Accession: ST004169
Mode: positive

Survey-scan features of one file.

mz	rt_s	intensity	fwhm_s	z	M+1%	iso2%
123.081	668	7.9e4	10	-	-	-
133.086	668	1.7e4	22	-	-	-
309.129	668	1.7e4	12	-	-	-
129.077	670	2.6e5	24	-	-	-
89.035	670	1.8e5	46	-	-	-
135.076	670	1.1e5	318	-	-	-
75.056	670	5.7e4	42	-	-	-
100.040	670	4.7e4	48	-	-	-
181.014	670	4.1e4	133	-	-	-
741.205	670	2.3e4	10	-	-	-
156.040	672	2.2e4	20	-	-	-
193.143	672	1.9e4	26	-	-	-
155.154	672	1.7e4	20	-	-	-
124.052	672	1.6e4	20	-	-	-
104.071	674	3.2e5	10	-	-	-
120.102	674	2.6e5	26	-	-	-
428.275	674	3.0e4	40	-	-	-
126.022	674	2.6e4	44	-	-	-
712.360	674	2.4e4	10	-	-	-
103.123	674	1.8e4	28	-	-	-
158.986	674	1.6e4	18	-	-	-
774.172	676	2.5e4	10	-	-	-
154.990	676	2.0e4	46	-	-	-
114.092	678	4.7e5	14	-	-	-
744.767	678	3.5e4	10	-	-	-
216.123	678	1.8e4	16	-	-	-
163.108	678	1.7e4	10	-	-	-
204.123	680	5.4e4	12	-	-	-
209.013	680	5.2e4	151	-	-	-
218.138	680	5.1e4	12	-	-	-
178.986	680	4.5e4	117	-	-	-
213.112	680	2.4e4	36	-	-	-
232.154	680	2.2e4	22	-	-	-
202.144	680	2.2e4	30	-	-	-
239.127	680	1.9e4	34	-	-	-
155.047	680	1.7e4	14	-	-	-
122.097	682	5.6e5	42	-	-	-
468.128	682	5.5e4	10	-	-	-
909.938	682	3.7e4	12	-	-	-
819.245	682	2.7e4	10	-	-	-
